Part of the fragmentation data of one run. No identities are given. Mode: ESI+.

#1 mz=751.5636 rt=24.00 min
# trace [0-5%]
122.1066
# minor [5-20%]
87.1003; 67.0550; 449.1191; 557.4186
# dominant [50-100%]
86.0970

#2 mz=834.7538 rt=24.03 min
# major [20-50%]
69.0704; 109.1013; 123.1173; 235.8245; 67.0549; 86.0968; 165.9435; 627.4431; 508.2995; 235.9219
# dominant [50-100%]
91.0578; 184.0735; 95.0860; 81.0705; 83.0861

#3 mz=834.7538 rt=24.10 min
# major [20-50%]
422.9848; 783.2625; 403.8743
# dominant [50-100%]
184.0734; 91.0581; 95.0861; 81.0706; 86.0971; 69.0707

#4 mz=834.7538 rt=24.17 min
# major [20-50%]
133.1030; 455.1524; 89.9241; 485.3496; 85.1183
# dominant [50-100%]
184.0735; 91.0578; 86.0969; 67.0549; 119.0861

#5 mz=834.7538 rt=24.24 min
# major [20-50%]
181.0900; 406.1170; 250.1342
# dominant [50-100%]
91.0577; 184.0731

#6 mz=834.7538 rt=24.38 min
# minor [5-20%]
76.9148
# major [20-50%]
750.0899; 81.0710; 86.0970; 498.7759; 252.2727; 164.1956; 210.2312; 212.7665
# dominant [50-100%]
184.0732; 91.0579

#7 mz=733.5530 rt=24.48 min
# trace [0-5%]
227.8274; 83.0864; 55.0188; 73.0292; 103.9894; 201.9400; 184.9159; 203.9196; 201.8053; 81.0708
# minor [5-20%]
57.0707; 71.0863; 193.0163; 85.1017; 74.9906; 121.9991
# major [20-50%]
102.9852
# dominant [50-100%]
120.9955

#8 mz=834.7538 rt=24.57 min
# major [20-50%]
93.0552; 584.7302; 150.1125; 71.0861; 88.9810
# dominant [50-100%]
91.0580; 184.0731; 217.8428

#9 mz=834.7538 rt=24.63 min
# major [20-50%]
138.1588; 75.0360
# dominant [50-100%]
91.0577; 184.0735; 778.4977; 770.7416; 88.0171; 176.0147; 213.8178; 158.9629

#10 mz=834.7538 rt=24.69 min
# dominant [50-100%]
184.0731; 91.0581; 473.9518; 425.9843; 284.1768; 95.0059; 213.0585; 369.2454; 354.7941; 89.9138; 357.1181; 152.1020; 95.0862

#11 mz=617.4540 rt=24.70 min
# minor [5-20%]
97.7030; 97.7095; 69.0708; 384.3631; 354.9008; 63.7019; 208.7052; 50.2804
# dominant [50-100%]
71.2753

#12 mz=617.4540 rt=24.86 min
# major [20-50%]
213.9387; 102.9616; 101.9262
# dominant [50-100%]
86.0971; 57.0705; 596.1739; 317.3431

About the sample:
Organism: Homo sapiens
Acquired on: Q Exactive Plus
Material: blood plasma
Extract: MTBE/methanol
Project: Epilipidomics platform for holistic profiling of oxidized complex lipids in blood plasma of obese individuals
